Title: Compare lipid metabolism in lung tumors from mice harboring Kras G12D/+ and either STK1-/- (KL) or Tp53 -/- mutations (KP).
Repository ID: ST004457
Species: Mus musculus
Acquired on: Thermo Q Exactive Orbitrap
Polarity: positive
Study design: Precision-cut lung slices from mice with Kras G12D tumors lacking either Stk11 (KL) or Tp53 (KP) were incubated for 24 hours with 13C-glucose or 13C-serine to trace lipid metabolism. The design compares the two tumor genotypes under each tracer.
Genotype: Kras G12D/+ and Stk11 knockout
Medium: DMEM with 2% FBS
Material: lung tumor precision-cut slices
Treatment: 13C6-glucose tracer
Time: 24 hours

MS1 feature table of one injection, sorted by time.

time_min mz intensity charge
13.28 540.535 1.9e6 1
13.28 614.587 1.2e6 -
13.29 893.673 2.5e6 1
13.29 718.610 1.5e6 1
13.29 682.634 1.2e6 1
13.29 817.769 1.0e6 -
13.29 735.599 1.0e6 -
13.30 793.688 6.2e6 1
13.30 686.572 4.7e6 1
13.30 689.582 4.7e6 1
13.30 805.730 3.5e6 1
13.30 797.701 2.3e6 1
13.30 757.594 1.5e6 -
13.30 826.627 9.5e5 -
13.30 816.764 8.9e5 -
13.31 810.683 8.4e6 1
13.31 801.685 6.6e6 1
13.31 801.715 5.1e6 1
13.31 1574.331 5.1e6 1
13.31 850.668 4.1e6 1
13.31 799.710 3.6e6 1
13.31 798.691 2.8e6 1
13.31 785.618 1.8e6 -
13.31 630.618 1.5e6 -
13.31 672.555 1.1e6 1
13.33 648.629 9.2e5 -
13.33 824.747 1.9e6 -
13.33 792.670 1.3e6 -
13.34 1637.334 1.1e6 -
13.35 1548.250 2.1e6 1
13.35 1635.418 1.5e6 -
13.35 1624.347 1.2e6 1
13.36 825.724 5.7e6 1
13.36 830.606 1.7e6 1
13.36 630.545 1.5e6 1
13.37 819.704 9.5e6 1
13.37 829.736 4.2e6 1
13.37 576.571 3.7e6 1
13.37 1648.343 1.7e6 1
13.37 1584.316 1.7e6 1
13.37 1637.852 1.4e6 2
13.37 1642.414 9.0e5 -
13.38 823.716 4.4e6 1
13.38 792.640 1.2e6 -
13.38 798.693 9.8e5 -
13.38 1603.306 9.7e5 1
13.38 1636.420 9.5e5 -
13.38 1231.515 9.1e5 -
13.39 594.582 3.6e6 1
13.40 823.743 6.9e6 -
13.40 793.645 2.7e6 -
13.40 1593.268 1.6e6 1
13.40 1026.776 1.3e6 -
13.40 1679.341 1.0e6 1
13.40 1546.235 1.5e6 1
13.40 833.157 1.4e6 -
13.41 851.640 3.3e6 1
13.42 790.633 6.1e6 1
13.42 824.615 5.0e6 1
13.42 618.546 2.8e6 1
13.42 542.514 9.2e5 -
13.43 848.651 3.5e6 1
13.44 788.616 3.8e6 -
13.44 786.601 3.2e6 -
13.44 811.607 1.8e6 -
13.44 768.555 1.8e6 -
13.44 725.531 1.6e6 -
13.44 794.605 1.2e6 -
13.44 744.591 1.1e6 -
13.44 754.576 1.1e6 -
13.44 750.544 9.9e5 -
13.45 609.631 8.9e6 1
13.45 869.674 3.6e6 -
13.45 756.589 2.1e6 -
13.45 794.644 1.6e6 1
13.45 796.623 1.3e6 1
13.45 626.635 1.1e6 -
13.47 806.608 5.7e6 1
13.47 822.715 1.7e6 -
13.47 864.839 1.6e6 1
13.47 592.591 9.6e5 -
13.47 661.550 9.5e5 -
13.47 615.638 7.3e6 1
13.47 800.654 5.8e6 -
13.47 617.644 4.0e6 1
13.47 614.571 3.4e6 1
13.47 1163.014 3.0e6 1
13.47 835.758 2.8e6 -
13.47 874.670 2.7e6 1
13.47 870.675 2.1e6 1
13.47 619.651 2.0e6 -
13.47 646.598 1.8e6 1
13.48 611.624 9.4e6 1
13.48 613.631 9.2e6 1
13.48 561.537 9.2e6 -
13.48 598.581 8.5e6 -
13.48 609.618 8.0e6 1
13.48 573.577 7.5e6 -
13.48 558.527 5.9e6 -
13.48 607.611 5.9e6 1
13.48 596.574 5.6e6 -
13.48 782.607 4.4e6 -
13.48 649.608 3.1e6 1
13.48 584.614 2.5e6 -
13.48 654.563 1.9e6 1
13.48 611.561 1.7e6 1
13.48 627.566 1.1e6 -
13.48 632.582 1.1e6 -
13.49 582.607 7.6e6 1
13.49 595.571 6.8e6 -
13.49 594.567 3.5e6 -
13.49 593.564 3.2e6 -
13.49 610.480 2.5e6 1
13.49 607.470 2.4e6 1
13.49 624.556 2.2e6 1
13.49 606.546 2.2e6 1
13.49 582.557 1.9e6 1
13.49 584.565 1.7e6 1
13.49 1160.003 1.7e6 1
13.49 604.540 1.4e6 -
13.49 1158.058 1.1e6 1
13.49 618.586 9.4e5 -
13.49 651.553 9.1e5 -
13.50 559.530 6.5e6 -
13.50 550.491 1.6e6 -
13.50 758.605 1.2e6 -
13.50 608.553 1.1e6 -
13.50 766.574 1.0e6 -
13.50 973.805 9.6e5 -
13.51 783.609 2.4e6 -
13.51 900.781 1.6e6 -
13.51 519.526 1.4e6 -
13.51 517.520 1.3e6 -
13.51 645.544 1.3e6 1
13.51 911.827 1.3e6 -
13.51 539.544 1.2e6 -
13.51 533.524 9.9e5 -
13.51 522.537 9.5e5 -
13.52 824.652 1.1e7 1
13.52 902.729 4.3e6 1
13.52 774.601 3.2e6 1
13.52 819.659 3.0e6 1
13.52 535.530 1.2e6 -
13.52 530.513 1.2e6 -
13.52 520.530 1.2e6 -
13.52 603.535 1.2e6 -
13.52 1121.003 9.8e5 -
13.52 513.507 9.6e5 -
13.53 549.487 4.9e6 -
13.53 537.537 1.8e6 1
13.53 977.762 1.6e6 -
13.53 786.683 1.3e6 -
13.53 512.503 1.3e6 -
13.53 515.513 1.2e6 -
13.53 797.654 1.1e6 -
13.54 801.658 2.6e6 1
13.54 521.533 1.3e6 -
13.54 642.579 1.2e6 -
13.54 730.352 1.1e6 -
13.55 956.740 2.2e6 1
13.55 573.486 1.1e6 -
13.55 749.622 1.0e6 -
13.55 632.634 9.8e5 -
13.55 910.778 9.5e5 -
13.56 901.726 7.3e6 -
13.56 830.709 2.2e6 1
13.56 779.695 1.5e6 -
13.56 836.727 1.4e6 1
13.56 715.598 1.2e6 -
13.56 996.733 1.2e6 1
13.56 893.682 9.8e5 -
13.57 850.668 7.2e6 1
13.57 568.530 5.4e6 1
13.57 1050.774 2.5e6 1
13.58 644.551 8.2e6 -
13.58 858.754 4.4e6 1
13.58 917.701 1.9e6 1
13.58 884.806 1.5e6 -
13.59 908.770 3.5e6 1
13.59 861.682 3.4e6 1
13.59 812.697 1.5e6 -
13.59 650.644 1.3e6 1
13.59 978.849 1.2e6 -
13.59 808.623 1.1e6 -
13.59 957.866 1.1e6 -
13.60 800.617 6.9e6 1
13.60 833.711 5.2e6 1
13.60 848.616 2.1e6 1
13.60 663.475 1.9e6 1
13.61 798.683 2.4e6 1
13.61 852.674 1.2e6 -
13.61 654.545 1.2e6 -
13.61 793.698 1.1e7 1
13.61 623.593 3.4e6 1
13.61 632.562 1.1e6 -
13.61 583.508 9.7e5 -
13.61 811.759 9.4e5 -
13.62 832.241 3.2e6 1
13.62 1314.202 3.1e6 1
13.62 598.604 1.9e6 1
